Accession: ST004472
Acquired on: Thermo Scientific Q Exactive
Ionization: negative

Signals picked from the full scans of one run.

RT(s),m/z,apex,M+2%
937,255.233,3.4e5,-
937,232.979,1.6e5,-
937,105.038,7.1e5,-
937,117.928,4.0e5,-
937,89.024,3.7e5,-
937,118.926,1.1e5,-
937,158.939,5.6e5,-
937,195.905,1.2e5,-
938,283.264,1.6e5,-
938,116.972,3.9e5,-
938,156.997,1.7e5,-
938,76.970,2.3e5,-
939,85.999,4.5e5,-
939,117.928,3.2e5,-
939,157.994,2.2e5,-
939,100.985,1.1e5,-
940,98.024,2.6e5,-
940,82.003,1.2e5,-
940,116.972,3.6e5,-
940,171.102,1.0e5,-
940,96.938,3.8e5,-
940,78.936,1.3e5,-
941,87.045,1.9e5,-
942,105.989,7.9e5,-
942,96.939,3.8e5,-
942,78.937,1.2e5,-
942,356.103,1.5e5,-
942,186.103,1.4e5,-
942,115.003,1.3e5,-
943,73.029,5.1e5,-
943,116.972,3.5e5,-
945,89.024,3.7e5,-
945,97.000,3.9e5,-
946,89.024,4.0e5,-
946,96.939,3.8e5,-
947,115.040,3.9e5,-
948,85.999,3.9e5,-
948,116.071,6.5e5,-
948,89.024,3.4e5,-
948,294.179,1.6e5,-
948,112.985,1.0e5,-
949,156.997,1.5e5,-
950,199.170,1.5e5,-
950,117.019,1.2e5,-
950,116.972,2.5e5,-
951,115.076,2.2e5,-
951,92.975,2.0e5,-
952,281.107,8.3e5,-
952,293.176,6.8e5,-
952,305.068,2.4e5,-
952,119.035,1.3e5,-
953,264.100,1.3e5,-
953,131.035,1.1e5,-
954,105.038,6.3e5,-
954,263.475,1.1e5,-
954,78.981,1.4e5,-
955,96.938,3.8e5,-
955,134.895,2.0e5,-
955,78.982,1.2e5,-
956,97.000,3.9e5,-
956,105.038,6.3e5,-
957,101.061,2.1e5,-
957,278.000,1.3e5,-
957,96.939,4.0e5,-
957,78.936,1.5e5,-
959,96.999,4.1e5,-
959,78.981,1.4e5,-
960,116.972,1.7e5,-
965,92.975,2.2e5,-
966,611.144,3.4e5,-
967,115.003,2.2e5,-
967,426.022,2.2e5,-
967,76.970,1.5e5,-
968,505.987,7.4e5,-
968,140.962,7.5e5,-
969,140.963,8.3e5,-
969,141.071,6.3e5,-
969,97.001,2.7e5,-
969,111.020,2.0e5,-
970,115.003,2.3e5,-
971,97.000,5.2e5,-
972,92.975,2.2e5,-
972,87.009,1.3e5,-
972,140.964,8.0e5,-
973,96.939,5.7e5,-
974,115.003,2.9e5,-
974,278.000,1.4e5,-
975,78.936,1.9e5,-
975,98.024,2.5e5,-
976,78.937,2.1e5,-
976,96.938,6.0e5,-
976,134.017,2.8e5,-
976,92.975,2.3e5,-
976,217.003,1.3e5,-
976,358.869,1.2e5,-
976,97.000,5.7e5,-
977,96.940,4.9e5,-
977,85.029,1.1e5,-
978,141.069,6.5e5,-
978,242.080,4.3e5,-
978,198.917,3.6e5,-
978,101.024,2.5e5,-
978,96.999,6.1e5,-
978,314.905,4.4e5,-
978,122.033,1.8e5,-
978,521.982,1.6e5,-
978,158.925,1.3e5,-
978,442.016,1.1e5,-
978,105.038,5.3e5,-
978,168.043,2.4e5,-
978,115.076,1.8e5,-
978,72.993,1.2e5,-
979,96.939,5.7e5,-
979,96.939,5.5e5,-
979,129.055,2.1e5,-
980,78.981,2.1e5,-
980,191.105,1.9e5,-
980,306.076,3.7e5,6
980,195.051,2.6e5,-
980,92.975,2.2e5,-
980,238.981,1.2e5,-
980,98.974,3.4e5,-
981,98.024,2.5e5,-
982,80.963,1.2e5,-
982,87.009,2.3e5,-
982,456.846,1.5e5,-
982,203.023,2.5e5,-
982,85.029,1.4e5,-
983,336.887,3.3e5,-
983,202.025,1.7e5,-
984,78.981,2.1e5,-
985,87.009,2.5e5,-
986,434.864,1.6e5,-
986,122.024,1.0e5,-
987,129.019,1.8e5,-
987,166.014,1.7e5,-
987,147.030,1.5e5,-
989,191.103,2.6e5,-
989,115.003,2.2e5,-
989,92.975,2.3e5,-
989,190.937,2.0e5,-
991,96.939,5.9e5,-
991,140.963,4.6e5,-
991,190.935,2.7e5,-
991,78.936,2.0e5,-
991,156.998,1.1e5,-
992,115.003,2.1e5,-
992,122.033,1.7e5,-
992,97.000,5.6e5,-
992,292.923,2.3e5,-
992,159.965,1.6e5,-
992,412.882,1.8e5,-
993,141.070,4.4e5,-
993,78.981,1.9e5,-
993,78.936,1.9e5,-
994,141.069,3.0e5,-
994,87.009,2.4e5,-
994,97.000,5.2e5,-
995,97.000,5.3e5,-
995,85.029,1.4e5,-
997,101.061,1.8e5,-
997,96.939,5.0e5,-
997,140.962,3.9e5,-
997,190.934,2.4e5,-
997,78.936,1.7e5,-
998,112.012,1.0e5,-
998,97.000,5.0e5,-
999,92.975,2.2e5,-
999,101.060,1.7e5,-
999,196.894,2.0e5,-
999,191.107,1.0e5,-
1000,85.999,2.7e5,-
1000,97.000,4.5e5,-
1001,132.086,2.4e5,-
1001,190.936,2.4e5,-
1001,115.003,1.9e5,-
1001,78.937,1.6e5,-
1001,131.035,1.1e5,-
1002,141.070,3.8e5,-
1003,191.102,2.1e5,-
1003,140.964,3.9e5,-
1003,87.009,2.3e5,-
1004,96.939,4.9e5,-
1004,105.038,4.8e5,-
1004,132.086,3.0e5,-
1005,76.970,1.6e5,-
1005,251.041,1.3e5,-
1006,213.085,2.6e5,-
1006,115.003,1.8e5,-
1007,96.939,4.4e5,-
1007,134.894,2.7e5,-
1008,190.933,2.1e5,-
1008,78.936,1.4e5,-
1009,85.999,2.7e5,-
1010,141.071,3.4e5,-
1010,78.981,1.3e5,-
1011,132.086,3.0e5,-
1013,96.939,3.7e5,-
1015,141.069,2.9e5,-
1015,191.102,1.9e5,-
